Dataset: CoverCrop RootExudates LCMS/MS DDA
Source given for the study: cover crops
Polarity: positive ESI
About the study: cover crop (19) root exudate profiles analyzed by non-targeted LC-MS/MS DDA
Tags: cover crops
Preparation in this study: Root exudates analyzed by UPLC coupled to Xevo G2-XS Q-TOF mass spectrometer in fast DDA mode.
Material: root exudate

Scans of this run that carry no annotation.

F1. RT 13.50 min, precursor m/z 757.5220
# abundant, 20-100%
757.531
# low abundance, 0-5%
162.126 739.487 282.058 579.429 293.130 623.358 716.786 135.115 367.224 119.094 514.392

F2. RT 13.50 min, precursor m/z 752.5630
# abundant, 20-100%
227.202 227.215
# less abundant, 5-20%
228.202 175.134 291.225
# low abundance, 0-5%
553.142 262.196

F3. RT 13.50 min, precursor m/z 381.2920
# abundant, 20-100%
199.965 199.976 149.135 341.016 133.074 145.105 189.163 95.086 331.338 296.119 299.312 109.110 260.249 298.358 177.165 147.093 292.155 256.096 376.119
# less abundant, 5-20%
155.088 240.150 141.075 165.971 166.986 255.064 381.293 125.039 335.226

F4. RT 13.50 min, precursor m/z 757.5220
# abundant, 20-100%
447.278 411.297 382.353 465.176 692.212 281.067 618.321 108.078 674.028 637.919 427.296 516.334 554.054 677.490 711.484 713.662 390.260 557.373

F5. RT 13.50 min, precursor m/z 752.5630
# abundant, 20-100%
227.202
# less abundant, 5-20%
228.203
# low abundance, 0-5%
175.140 228.214 175.132

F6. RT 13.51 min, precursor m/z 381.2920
# abundant, 20-100%
199.974 191.194 199.960 177.167 235.248 298.314 95.086 137.134 247.263 364.305 81.070 205.140 249.149 166.991 216.817 116.106 135.123 340.363 133.071
# less abundant, 5-20%
93.077 257.191 165.976 363.313 147.121 95.081 67.058 218.118 220.214

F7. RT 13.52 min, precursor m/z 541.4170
# abundant, 20-100%
191.082 174.062
# less abundant, 5-20%
541.422 192.085 174.051
# low abundance, 0-5%
368.385 173.077 162.058

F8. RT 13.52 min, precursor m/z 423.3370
# abundant, 20-100%
383.330 227.077 95.086 81.070 383.353 138.136 81.077 127.065 141.133 133.086 230.126 312.240 191.182 247.243 152.151 234.240 67.055 195.202 151.153 405.276 233.226 237.267 133.068 163.149 107.092 139.140 402.209 230.157

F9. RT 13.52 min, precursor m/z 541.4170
# abundant, 20-100%
191.082
# less abundant, 5-20%
174.059 146.064 174.050 432.368 174.066 162.058
# low abundance, 0-5%
216.090 173.062 175.074 193.093 192.081 192.097 199.149 355.223

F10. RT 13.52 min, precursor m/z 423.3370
# abundant, 20-100%
97.103 135.118 105.034 383.338 133.090 151.157 366.239 81.080 255.090 384.154 303.308 377.300 210.126 417.702 382.323 123.111 239.149 327.189 383.176 89.063 123.117 255.175 406.364 95.082 137.130 141.092 246.231 269.137

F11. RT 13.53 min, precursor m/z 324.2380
# abundant, 20-100%
324.237 254.103 281.116 183.020 227.175 282.130 267.104
# less abundant, 5-20%
284.295

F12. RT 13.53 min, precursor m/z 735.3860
# abundant, 20-100%
735.397
# low abundance, 0-5%
638.382 691.557 694.439 233.124 324.283 215.145 692.481 455.805 572.627 686.438 227.208 295.115 691.289 99.086 227.193 566.286 611.824 721.311 451.206 637.381 349.191 404.307 456.885 685.440 721.645 291.158 340.140

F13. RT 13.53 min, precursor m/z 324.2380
# abundant, 20-100%
324.235 294.139 282.225 224.143 213.154 211.138 253.094 280.123 266.094 309.163 138.093 109.063 227.065 241.094 282.123 201.087 239.165 254.180 284.297

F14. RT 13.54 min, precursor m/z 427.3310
# abundant, 20-100%
386.355 367.274 149.132 325.195 229.114 315.170 121.106 192.148 179.180 282.141 131.090 411.364 101.064 299.121 205.105 229.195 386.329 268.213 387.277 79.061 81.070 246.085 289.281 315.235 321.257 143.088 227.177 240.185

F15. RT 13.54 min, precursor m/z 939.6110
# abundant, 20-100%
939.603
# low abundance, 0-5%
313.283 584.284 305.126 406.239 813.521 419.172 369.377 610.906 225.218 777.734 894.381 404.216 448.183 855.616

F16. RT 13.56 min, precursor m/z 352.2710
# abundant, 20-100%
81.041 280.206 149.069 280.094 293.105 349.066 270.290 281.184 338.219 271.156 238.166 296.311 310.214 312.326 85.065 226.126 208.003 198.134 296.247 252.174 267.116 279.091 324.261 181.095 255.147 265.192 95.082 227.163

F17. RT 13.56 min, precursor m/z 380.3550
# abundant, 20-100%
298.311
# less abundant, 5-20%
299.318

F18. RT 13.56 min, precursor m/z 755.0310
# abundant, 20-100%
186.127 233.180 157.107 215.142 117.091
# less abundant, 5-20%
244.166 619.420 175.134 506.337 264.185 679.460 97.065 157.100 486.363 256.166 546.374 674.537 331.216 59.050 505.341 663.384 177.117 441.375 664.571 206.141 115.075 653.598 632.936

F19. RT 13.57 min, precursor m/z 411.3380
# abundant, 20-100%
95.087 97.099 97.107 96.099 166.093 236.258 93.071 271.213 221.235 139.148 371.338 254.169 371.303 83.083 125.131 341.173 86.104 204.097 407.932 111.122
# less abundant, 5-20%
121.097 193.202 164.161 159.074 222.224 235.237 334.352 361.407

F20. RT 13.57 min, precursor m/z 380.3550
# abundant, 20-100%
298.311
# less abundant, 5-20%
299.313

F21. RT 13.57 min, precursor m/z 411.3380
# abundant, 20-100%
81.071 123.112 109.101 316.291 123.125 69.069 393.177 101.042 127.152 207.220 107.096 393.363 311.271 189.146 361.383 119.094 115.060 330.279 137.140 298.264 58.072 71.086 363.294 371.339 93.064 137.132 259.211 62.992

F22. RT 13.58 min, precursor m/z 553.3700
# abundant, 20-100%
313.181
# less abundant, 5-20%
314.189
# low abundance, 0-5%
314.176

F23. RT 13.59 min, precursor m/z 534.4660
# abundant, 20-100%
262.255
# less abundant, 5-20%
106.998 207.100 280.264 207.112 263.262 355.252 250.256
# low abundance, 0-5%
272.265 272.254 518.103 477.435

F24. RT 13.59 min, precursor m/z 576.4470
# abundant, 20-100%
105.001 345.212 273.187
# less abundant, 5-20%
531.411 291.205 123.012 532.413
# low abundance, 0-5%
111.117 291.192 363.236 98.110 177.022 346.223 292.200

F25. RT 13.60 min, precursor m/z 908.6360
# abundant, 20-100%
387.275 413.288
# less abundant, 5-20%
388.284 369.266 395.278 414.296 370.259
# low abundance, 0-5%
343.297 549.494 415.307 127.039 396.270 531.433 370.274 396.291 891.646

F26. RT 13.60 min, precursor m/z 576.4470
# abundant, 20-100%
105.004 345.211 104.997 273.190
# less abundant, 5-20%
531.418 97.100 291.198 123.008 159.014 85.103 532.422 169.199 83.085 346.222 111.118 123.024
# low abundance, 0-5%
123.016 71.093 531.397 71.088 99.119 241.226 124.018 133.106 107.014 532.396

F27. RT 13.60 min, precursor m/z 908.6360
# abundant, 20-100%
387.274 413.293 388.285
# less abundant, 5-20%
369.263 395.284 145.057 387.295 711.545 145.049 127.042 343.294 693.537 550.492
# low abundance, 0-5%
325.273 109.029 414.308 908.642 414.294 317.274 145.041 396.294 126.141 482.302 576.507 370.275

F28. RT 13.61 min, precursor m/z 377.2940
# abundant, 20-100%
377.299 252.197
# less abundant, 5-20%
271.242 293.232 135.122 163.059 183.119 253.191 247.122 149.040 159.120 350.310 282.183 185.139 199.149 211.150 239.139 320.155 83.087 109.100 315.190 223.150 225.164 229.197 303.298 347.091 102.089 121.064

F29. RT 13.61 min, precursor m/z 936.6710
# abundant, 20-100%
936.682 387.282 413.290 233.185
# less abundant, 5-20%
387.267 369.274 387.295 920.562 277.201 781.528 921.091 370.274 415.302 138.109 407.345 418.286 919.704 95.077 208.213 244.157 388.281 647.937 678.508 267.225 389.278 658.970 684.831 711.532

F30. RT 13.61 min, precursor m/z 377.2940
# abundant, 20-100%
252.184 133.091 85.106 213.170 171.113 181.096 157.095 95.088 69.073 171.126 215.188 265.109 360.343 119.087 190.160 341.299 142.087 157.105 337.257 133.110 178.077 193.163 251.176 133.099 135.054 173.135 199.144 240.142
